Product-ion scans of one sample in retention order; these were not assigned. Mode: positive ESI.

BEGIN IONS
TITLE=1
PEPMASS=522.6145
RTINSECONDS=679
124.0895 29
158.9634 18
184.8902 18
190.8947 20
207.0852 18
226.9536 20
235.1361 20
242.2851 20
252.8692 19
265.8333 22
270.3159 21
271.3127 18
298.2352 40
317.2396 23
319.3345 21
320.8640 39
330.8496 23
349.1974 100
350.2022 19
351.2016 19
370.9028 29
373.2639 21
377.2335 22
388.8588 39
407.2095 20
413.6527 19
442.2848 22
446.3752 22
453.3191 21
464.5280 27
480.3257 18
485.2848 29
488.3367 26
519.3947 21
520.5403 21
520.5825 31
END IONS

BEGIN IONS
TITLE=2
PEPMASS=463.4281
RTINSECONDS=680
122.1002 18
139.0741 14
146.8575 13
149.0338 18
158.9607 88
226.9530 100
227.9606 29
255.9842 13
284.8773 14
293.1907 14
294.9450 15
305.2083 14
346.2928 13
386.7778 16
393.2136 14
395.1034 14
404.9606 14
427.2596 13
428.2327 17
428.7336 16
448.1105 14
460.4075 13
460.7720 32
461.2739 18
END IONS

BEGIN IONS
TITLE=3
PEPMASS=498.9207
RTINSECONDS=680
90.9748 6
158.9647 25
187.1083 6
205.0829 7
212.2065 10
226.9503 100
227.9501 10
282.2130 6
292.9692 7
294.6887 7
294.9432 7
331.2162 8
332.3001 6
333.1242 7
341.2336 8
362.9247 21
372.1468 6
372.2355 4
373.2252 6
387.9804 9
411.1685 6
428.8943 6
430.9040 6
439.1106 7
455.3122 12
457.3421 11
464.3576 6
495.5333 8
495.5643 9
496.3218 6
496.3891 8
496.5529 7
497.2316 6
497.2752 6
497.3410 7
497.3870 11
END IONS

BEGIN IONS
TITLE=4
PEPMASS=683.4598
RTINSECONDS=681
120.0766 62
150.1243 54
163.0880 59
225.2387 51
226.9520 80
235.1273 57
252.8826 54
263.1184 58
298.1839 72
302.1009 59
312.2882 53
324.3269 54
344.7870 57
346.2446 51
351.1765 62
351.7548 76
379.9152 58
387.2007 58
388.8434 51
401.0570 57
416.0658 59
447.9083 53
456.2574 68
509.3808 51
594.3703 59
601.4952 64
630.4490 54
635.6419 57
644.3713 51
648.2332 54
679.4309 96
679.6004 55
680.4791 74
680.5459 100
681.2532 68
681.4597 68
END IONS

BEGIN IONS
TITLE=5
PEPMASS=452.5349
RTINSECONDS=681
178.0143 77
226.9511 63
228.2627 71
242.2727 73
305.1527 86
315.1948 91
317.1447 73
320.8630 70
325.2020 100
370.8229 52
405.3211 63
419.3933 63
449.2824 66
449.3584 63
450.2068 82
END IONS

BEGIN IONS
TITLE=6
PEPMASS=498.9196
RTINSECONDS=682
90.9786 3
137.0653 3
158.9644 16
159.0793 3
160.9600 3
208.1067 4
226.9520 100
227.9563 8
231.1041 4
243.1167 4
252.9206 4
266.9645 3
271.0809 4
294.9381 12
297.0749 4
355.2155 3
362.9234 18
363.9263 9
365.2451 3
371.2173 3
373.2339 21
374.2412 11
430.9070 8
431.2802 3
456.3074 5
495.3996 9
495.5650 7
495.8525 4
496.3015 4
496.3350 4
496.4060 7
496.5431 5
496.5699 5
496.8333 12
497.3259 5
497.4055 11
END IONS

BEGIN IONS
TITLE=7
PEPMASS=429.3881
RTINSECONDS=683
90.0227 6
131.0879 7
137.0927 9
145.1010 6
150.1101 8
158.9637 13
159.1139 6
163.0769 7
163.1106 13
163.1791 8
165.0907 75
166.0930 11
173.0958 9
173.1366 13
175.1094 11
177.0906 16
177.1305 7
179.1037 7
190.0963 7
191.1053 14
192.1130 6
205.1433 7
226.9507 100
228.9524 10
247.1776 7
248.1706 11
257.1931 8
275.2081 9
289.2181 10
290.2273 7
360.2899 7
367.2226 15
373.3158 7
411.3690 9
427.2607 8
427.3436 6
END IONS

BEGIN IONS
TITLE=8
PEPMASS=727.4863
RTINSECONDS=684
107.0901 35
119.0823 44
212.0853 38
217.0794 30
226.9528 65
252.0483 51
252.8737 48
259.1278 34
320.8654 38
381.1046 33
386.2086 44
386.9119 41
399.2108 30
423.8119 32
435.2125 46
442.8942 40
501.3109 45
529.4161 38
557.0659 32
564.0493 38
575.4030 35
581.1702 31
589.4328 37
592.8221 58
622.4952 31
680.2404 32
685.4425 100
686.4388 95
692.8657 31
698.4984 32
698.9929 31
718.9926 35
723.4968 34
724.4731 31
724.6786 31
725.4260 36
END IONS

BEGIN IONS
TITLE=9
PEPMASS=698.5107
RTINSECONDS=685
52.9371 24
111.0895 27
135.1176 41
181.0683 23
211.0663 26
215.2185 23
226.9535 100
249.1624 24
283.1172 26
359.1855 23
362.9258 44
365.3183 25
373.2697 40
419.1254 25
430.9111 83
461.2718 22
492.2571 23
498.9123 40
522.3192 25
557.4121 32
559.8740 23
566.8961 35
593.4649 23
595.8673 28
624.3190 26
627.4615 48
628.3037 24
628.5849 24
634.8823 23
656.2559 23
678.0984 23
695.3149 39
695.4727 23
695.8499 24
696.3109 30
696.5096 26
END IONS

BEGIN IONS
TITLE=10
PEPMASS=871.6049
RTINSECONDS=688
151.0697 7
158.9640 11
226.9496 24
265.9543 9
279.1256 7
284.1289 8
362.9197 12
395.0297 7
420.8785 7
430.9139 25
459.2214 8
461.2282 8
463.1108 7
464.9672 7
468.4112 9
485.3785 8
503.0137 8
516.2770 8
533.2490 56
534.2693 9
535.2665 12
538.9232 7
547.2751 7
566.8893 9
575.2684 12
592.2668 44
593.2769 100
593.5462 8
594.2838 50
595.2697 14
673.3684 7
692.4379 7
702.8503 8
830.3116 8
867.5786 11
869.5268 7
END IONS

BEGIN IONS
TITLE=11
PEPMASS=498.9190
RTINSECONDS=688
122.0124 8
149.1117 9
158.9643 14
182.8963 9
226.9519 100
227.9544 10
227.9803 8
273.1659 9
294.9589 7
308.1607 9
325.1879 7
362.9311 26
373.2344 7
388.8450 9
430.9084 7
437.1779 6
437.2736 11
455.3084 14
456.3097 6
457.3394 10
464.5097 6
495.5226 7
495.8306 7
496.3925 16
496.5296 5
497.3252 7
497.3717 5
END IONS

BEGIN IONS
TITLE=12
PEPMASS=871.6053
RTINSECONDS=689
158.9672 9
171.0599 8
179.0169 5
189.1230 6
226.9505 39
229.0784 5
230.9075 5
310.0081 6
331.2163 5
345.8856 5
402.3336 5
430.9139 13
445.3343 5
452.5215 5
456.8359 6
498.9010 6
520.2440 7
533.2520 28
534.2587 7
561.2675 8
564.8520 6
566.8845 13
567.9023 5
592.2655 60
593.2726 100
594.2763 44
594.4870 5
595.2794 8
634.8912 12
656.4124 6
702.8607 7
710.5891 5
803.5192 6
867.5715 7
868.5631 5
869.7137 6
END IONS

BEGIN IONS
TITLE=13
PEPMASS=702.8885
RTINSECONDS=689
135.0155 11
158.9612 37
186.0482 9
198.0838 9
203.0643 9
223.0725 12
226.9505 65
227.9518 9
258.1510 12
298.3181 9
347.7277 11
362.9259 29
365.3365 9
417.1994 10
430.8298 10
430.9118 98
431.9193 9
432.9282 9
474.3352 10
498.8976 18
551.3579 10
566.8875 10
568.8940 11
621.3126 10
632.3397 10
633.3912 9
643.4184 9
669.4623 17
671.4689 9
693.4092 12
698.4902 16
698.9824 100
699.4864 60
699.9847 27
700.3946 12
700.4907 16
END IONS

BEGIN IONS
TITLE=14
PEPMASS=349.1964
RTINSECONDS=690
145.9569 41
161.1318 43
265.1855 52
287.2236 51
313.8360 40
347.1862 48
347.2606 100
END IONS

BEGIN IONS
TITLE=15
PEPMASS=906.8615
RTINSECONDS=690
129.9689 11
158.9623 17
163.0703 11
226.9495 100
227.9592 13
277.1273 11
294.9342 18
362.9230 39
371.1071 10
378.8885 10
389.8567 10
396.2924 10
430.9134 12
441.2905 11
454.0411 12
498.9043 11
510.3473 10
532.0331 10
563.4480 10
564.2939 10
566.8881 16
579.7784 10
591.2623 10
605.9095 14
621.4664 9
624.2281 10
634.8774 16
635.8730 9
649.3741 11
702.8701 27
740.0252 11
770.8482 29
838.8126 15
902.9717 10
903.5616 29
903.7493 10
END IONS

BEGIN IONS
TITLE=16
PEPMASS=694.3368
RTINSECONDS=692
157.0400 6
165.0715 5
173.1644 5
175.1342 5
216.9235 5
227.9891 5
241.0573 5
277.1371 5
327.8885 5
353.3766 5
362.1364 6
397.3786 5
423.2374 5
430.9187 8
517.0954 5
556.8644 6
620.3591 23
621.3568 10
622.3596 21
623.3640 15
623.5318 5
635.4976 6
656.3363 33
657.3417 12
657.9478 5
658.3366 38
659.3376 19
660.3363 8
661.3278 15
675.5594 6
691.2539 5
691.7812 6
692.3135 100
692.4593 5
692.7748 7
END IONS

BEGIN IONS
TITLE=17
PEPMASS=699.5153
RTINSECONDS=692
133.0615 9
135.1172 9
226.9495 100
255.9332 9
283.1064 10
329.1728 10
336.1059 9
359.8713 9
362.9249 21
376.2122 10
430.1070 10
430.9160 35
498.9023 20
563.8493 11
566.8984 32
586.2850 9
606.2441 10
613.5529 11
623.3430 15
634.8813 15
639.1793 9
651.0485 9
658.3341 45
659.3329 29
660.3301 21
661.3362 13
669.4536 10
669.9728 10
687.4951 9
690.1161 12
695.3117 11
695.9915 11
696.3074 67
697.3125 51
697.4183 14
697.9557 11
END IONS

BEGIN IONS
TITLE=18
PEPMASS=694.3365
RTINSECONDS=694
158.9629 4
226.9489 6
355.1785 4
362.9299 7
430.9135 3
620.3525 7
621.3710 4
622.3608 5
648.3129 4
656.3372 17
657.3409 8
658.3345 20
659.3420 5
660.3295 3
690.7798 5
691.3821 5
691.4536 7
691.5359 5
691.7862 8
692.3132 100
692.4680 3
END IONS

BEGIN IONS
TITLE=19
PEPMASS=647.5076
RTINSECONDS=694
104.0551 5
147.1157 5
198.0472 5
202.0671 5
226.9500 9
253.1136 6
265.1950 5
297.1262 5
334.2439 14
335.2489 5
338.2035 7
368.3744 5
394.2711 7
407.2755 22
408.2782 6
430.9121 9
430.9411 5
442.8510 6
477.3913 5
478.3547 8
481.2520 9
493.3558 6
507.3669 8
532.4074 5
550.2411 7
559.3953 100
560.3977 37
573.4098 6
576.3948 9
587.4636 6
599.4832 6
611.9270 6
614.3467 6
629.4741 28
630.4822 11
645.5026 9
END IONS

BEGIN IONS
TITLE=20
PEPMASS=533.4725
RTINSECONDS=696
153.0600 40
159.9616 32
174.0481 27
178.0063 35
192.1070 27
226.9543 89
254.0997 33
265.0816 36
268.9550 28
291.8087 30
315.1382 28
333.2404 39
352.3689 39
362.9190 36
394.2268 42
396.2090 35
398.0930 34
398.3569 35
430.0698 27
455.3099 27
456.3041 27
464.2118 30
475.2803 36
475.4192 27
476.4309 27
485.2509 42
490.4305 41
495.3827 32
530.5174 27
531.2682 28
531.3760 100
531.5347 45
END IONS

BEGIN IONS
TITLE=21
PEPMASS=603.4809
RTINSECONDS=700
107.9625 33
113.8454 40
129.9888 32
146.8860 35
158.9638 51
193.1534 35
226.9492 83
249.2521 35
256.2542 46
264.9772 37
265.9597 72
291.1938 51
292.1942 52
294.9338 36
303.2287 40
313.2658 51
350.1840 33
362.9306 69
401.9287 59
403.9507 36
414.2721 33
430.9096 99
431.9155 33
469.9298 41
471.5548 44
509.1951 33
520.5815 48
534.4613 55
534.5040 35
548.4904 32
549.3950 33
562.3185 41
570.8781 35
599.3865 40
601.4443 100
601.5330 37
END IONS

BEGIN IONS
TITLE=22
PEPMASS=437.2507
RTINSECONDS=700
139.0760 94
176.1017 78
184.8909 80
208.0620 100
210.0889 69
221.0787 54
235.7863 54
242.2819 63
252.8770 46
279.1179 77
291.1419 55
295.1526 65
307.2379 91
320.8626 71
351.1083 66
366.0926 65
369.1416 57
371.1577 58
421.3507 66
434.1686 54
435.1411 72
435.2227 55
435.3728 75
END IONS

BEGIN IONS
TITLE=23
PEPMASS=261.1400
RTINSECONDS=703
131.0671 81
148.9440 77
187.0621 75
188.9861 100
216.1358 85
259.0792 96
259.1138 94
259.2843 73
END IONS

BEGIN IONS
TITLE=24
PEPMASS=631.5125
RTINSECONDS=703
108.8934 12
122.0915 12
158.9648 47
158.9868 15
223.1498 11
226.9502 95
239.1023 14
240.2300 14
242.2455 14
243.1540 13
270.1805 17
282.2766 12
299.1195 15
299.2676 15
309.1501 16
330.1016 14
362.9252 100
365.2375 13
420.8293 14
425.1478 12
430.9176 65
479.3679 12
500.9044 12
521.5359 12
531.3539 12
538.5949 13
561.2843 25
566.8878 12
570.2715 11
588.9340 13
596.3810 13
620.4199 18
629.3323 12
629.4339 13
629.4662 15
629.5578 12
END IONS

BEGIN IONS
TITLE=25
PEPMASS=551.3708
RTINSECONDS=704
199.1075 71
209.0437 59
226.9516 55
227.1275 50
257.1734 49
265.9541 46
282.3214 33
284.8236 55
291.2243 73
305.1632 54
311.9349 55
351.1989 60
386.1910 55
395.2906 45
463.0292 50
465.2202 46
473.3950 47
481.2541 91
482.2770 100
487.4106 46
492.5665 60
507.3930 54
519.3383 55
545.8711 56
548.3727 46
548.4278 35
548.5968 64
549.3754 47
549.4413 65
549.6068 50
END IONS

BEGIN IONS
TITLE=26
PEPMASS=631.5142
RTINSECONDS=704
158.9624 43
158.9891 10
182.8958 13
224.1285 10
226.9476 100
231.1006 12
267.1656 12
287.2432 12
292.9652 13
294.9416 11
295.9639 11
315.1800 11
320.2637 11
337.2300 13
362.9261 45
383.1844 13
406.0900 12
420.8937 11
430.9073 78
456.8348 15
473.4285 11
513.4260 11
528.3519 11
537.7857 10
545.3677 20
549.2696 12
561.2855 12
566.8817 17
583.9009 11
596.3553 10
610.9221 12
628.4006 13
628.4608 17
629.1154 12
629.2974 11
629.4724 10
END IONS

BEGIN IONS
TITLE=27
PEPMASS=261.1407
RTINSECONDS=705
175.8194 85
188.9857 62
214.1181 77
241.2238 70
259.0273 70
259.1165 100
259.1843 65
END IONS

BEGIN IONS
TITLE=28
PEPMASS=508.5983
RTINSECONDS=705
142.0553 55
151.0644 66
158.9736 74
171.0621 69
173.0986 57
181.9496 54
211.0971 91
226.9651 80
243.1162 66
256.2675 55
259.1107 68
287.1476 92
336.2293 58
343.1179 57
345.2767 66
375.9490 55
406.0900 62
430.2548 71
437.4555 68
441.2953 77
441.7495 55
451.8036 55
463.3965 82
464.5240 60
466.5021 100
469.3389 68
470.3243 57
483.6599 72
505.3223 68
505.5062 58
506.4553 66
506.5269 57
END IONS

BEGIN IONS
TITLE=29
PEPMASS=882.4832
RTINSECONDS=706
133.0935 11
139.0319 12
152.0986 12
155.0656 11
167.0656 23
187.0755 20
206.0281 22
207.0937 15
208.0577 13
226.9488 43
294.9345 17
400.0593 14
430.0732 17
432.0903 14
458.3616 14
474.0940 12
570.1805 13
575.1290 12
592.2707 14
608.8701 16
636.3897 27
637.3943 20
638.3858 15
639.4111 12
655.4083 17
706.8687 12
862.4365 16
863.4455 15
864.4283 26
865.4221 12
866.4268 12
878.4484 34
879.4444 19
879.5037 11
880.4466 100
880.5193 23
END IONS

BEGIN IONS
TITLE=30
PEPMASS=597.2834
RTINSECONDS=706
123.9368 11
158.9618 36
200.9498 10
226.9499 31
238.8497 10
282.3298 12
294.9379 20
327.8811 10
340.3525 11
342.3630 10
362.9258 18
401.9341 9
414.7877 12
430.9116 25
444.9768 11
461.2350 29
470.2188 13
473.2559 10
483.1712 11
487.2475 10
511.1923 11
514.2297 12
545.2522 10
551.2358 10
561.2844 27
562.2841 13
563.2904 13
569.2226 17
569.2655 11
569.4442 10
573.2833 10
594.5591 10
594.6511 15
595.2387 11
595.3818 100
595.5349 11
END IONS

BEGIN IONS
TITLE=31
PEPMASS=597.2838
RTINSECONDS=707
122.0941 7
158.9655 10
218.9092 7
226.9490 57
239.1695 7
283.2565 9
294.9400 16
311.1052 6
313.7260 7
326.8760 7
362.9253 42
363.9352 7
430.9100 14
461.2309 10
469.2146 10
509.4023 8
533.2905 13
534.2532 6
561.2795 16
561.3277 8
562.2808 15
563.2982 14
569.2436 12
570.2300 17
571.2568 8
571.2905 8
572.2300 8
593.3700 6
593.6464 7
594.2989 7
594.3544 7
594.6512 8
595.2753 8
595.3771 100
595.5682 7
595.6616 13
END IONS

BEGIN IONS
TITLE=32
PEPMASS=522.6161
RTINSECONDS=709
111.1182 12
132.9853 12
182.8956 10
184.8904 11
203.9040 12
205.9268 11
228.2380 14
241.2081 13
242.2819 12
256.2701 16
258.1118 12
268.2203 10
270.2745 11
270.3165 10
271.3160 11
282.3110 14
294.9339 12
306.3107 13
353.1587 12
380.7918 12
390.0598 12
455.3170 10
456.3028 15
456.8429 11
477.3031 12
480.5061 100
481.3380 11
481.5188 30
484.3731 10
492.5458 14
519.3295 11
519.8720 12
520.3279 15
520.4352 10
520.5392 11
520.5861 16
END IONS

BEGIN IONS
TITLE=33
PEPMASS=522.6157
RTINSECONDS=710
206.2417 13
208.0406 17
228.9578 14
252.8731 14
254.2485 16
254.2817 15
257.1318 17
262.8149 17
270.3114 25
282.3099 41
318.8767 17
319.1575 16
320.8575 14
328.8515 17
349.2248 15
355.2610 12
363.3267 12
378.2726 13
385.1824 19
388.8429 17
389.8447 14
435.2238 12
439.2565 17
442.3068 15
457.2740 17
465.5163 13
480.5112 100
481.5118 45
484.1161 14
493.5622 12
503.3213 14
519.4547 12
520.3137 15
520.5514 12
520.5809 23
520.6278 14
END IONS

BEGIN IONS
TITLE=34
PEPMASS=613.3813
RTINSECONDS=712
155.9544 14
223.0129 18
226.9534 16
252.8761 13
255.2300 28
258.8804 14
288.1145 15
311.9312 12
320.8593 13
338.9835 13
366.9013 13
377.1739 15
431.2758 16
433.4070 12
463.3673 14
481.2585 12
494.6032 18
501.0376 16
508.1102 16
526.4696 14
528.3161 12
531.4442 32
532.4369 13
533.4567 32
568.6325 20
582.8906 15
588.8949 14
597.4503 15
610.6589 20
610.9033 19
611.2834 14
611.3622 100
611.4233 48
611.6870 12
END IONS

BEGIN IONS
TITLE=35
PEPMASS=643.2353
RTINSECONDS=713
64.9984 7
103.9820 8
207.0957 24
226.9551 8
247.1285 10
259.1655 10
283.2588 10
391.9459 9
432.1979 8
432.2299 9
433.2345 10
434.2319 14
448.2114 8
460.2250 8
461.2356 30
462.2325 18
475.2426 8
527.1235 13
539.1431 9
540.1412 10
548.2820 10
562.2895 35
563.3027 45
564.3039 9
595.1725 7
599.5023 13
613.2153 12
614.1837 11
615.2096 25
616.2261 15
619.1708 7
640.4110 21
640.9411 12
641.2116 100
641.4001 9
641.4605 15
END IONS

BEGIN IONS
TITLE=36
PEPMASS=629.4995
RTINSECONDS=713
153.0277 19
158.9636 32
163.1056 19
195.1865 21
226.9526 100
233.1474 24
257.0836 22
257.2527 24
314.2798 21
317.2096 23
320.2282 20
327.1965 29
354.8845 27
355.1967 26
359.1122 20
362.9329 20
394.2183 24
421.3921 26
430.9064 59
447.1696 19
459.9030 21
496.9315 20
545.2657 19
558.8077 25
561.4455 27
592.8322 21
594.9614 21
597.3474 26
598.8661 22
625.6382 29
625.6854 33
626.0132 24
626.3718 20
627.3712 64
627.4650 33
627.5995 27
END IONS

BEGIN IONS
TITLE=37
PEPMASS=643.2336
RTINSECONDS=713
84.9445 4
205.1168 4
207.0977 5
247.1303 9
283.2679 4
324.1292 5
371.1576 4
433.2402 5
459.2160 5
461.2318 23
462.2343 9
515.1555 7
525.1314 7
526.1315 7
527.1228 10
528.1248 5
533.2966 6
534.2648 4
535.3056 5
539.1470 7
547.2679 5
561.2789 6
562.2900 32
563.2987 26
563.3571 5
586.1299 5
587.1830 6
614.1854 8
615.1871 11
615.2072 11
639.4095 7
640.4155 5
640.9446 9
641.2115 100
641.3278 6
641.4227 6
END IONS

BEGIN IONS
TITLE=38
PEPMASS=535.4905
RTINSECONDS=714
172.0998 27
226.9477 55
230.0429 23
254.2819 20
264.9322 33
265.9559 32
279.1981 22
308.3033 26
312.2543 24
318.7909 25
323.3056 25
352.7964 25
353.1778 24
357.2648 32
408.7818 27
421.1470 25
431.9368 27
435.0986 27
453.7834 20
471.8062 24
474.7547 25
479.0881 23
482.5275 20
491.3841 31
492.3928 22
492.5500 25
493.4249 28
497.0089 23
503.3072 30
532.5445 27
533.3131 46
533.3487 27
533.4147 39
533.4597 100
533.5533 34
533.8101 27
END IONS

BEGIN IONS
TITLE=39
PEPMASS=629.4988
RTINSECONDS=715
107.9964 36
126.1654 27
150.1678 39
158.9991 28
184.1588 32
200.2493 32
218.1882 37
224.0874 29
227.0088 100
289.2937 39
313.2210 30
317.2934 63
321.3260 32
363.0221 51
399.3984 31
421.0012 30
431.0218 72
436.1153 38
441.4189 28
446.4390 28
447.2747 28
507.9341 33
525.9503 32
543.6304 28
545.4651 32
559.6219 30
563.1228 27
565.3972 29
583.6364 27
596.5125 29
626.0783 28
626.6276 31
626.7040 34
627.4885 64
627.5415 84
627.6448 32
END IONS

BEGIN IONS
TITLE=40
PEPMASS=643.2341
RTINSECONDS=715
122.1268 6
159.0038 8
207.1503 7
246.1767 7
247.1934 9
248.1927 13
283.3356 6
335.3035 11
376.3037 7
433.3462 7
447.3361 10
461.3538 33
462.3546 14
463.3221 7
463.3601 9
489.3953 7
514.2856 10
525.2654 9
527.2560 14
528.2656 9
533.4180 9
534.4241 11
542.2745 8
562.4395 34
563.4371 20
564.4404 9
613.3628 26
615.3729 9
617.3914 7
639.5761 16
640.6118 12
641.0134 8
641.3758 100
641.5703 9
641.6200 17
641.7086 9
END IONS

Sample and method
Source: Cyanobacteria
Acquired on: maXis
Preparation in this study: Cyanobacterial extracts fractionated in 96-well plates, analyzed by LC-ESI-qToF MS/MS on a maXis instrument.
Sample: method: LC-ESI-qToF MS/MS, maXis
Project: Cyanobacteria
Repository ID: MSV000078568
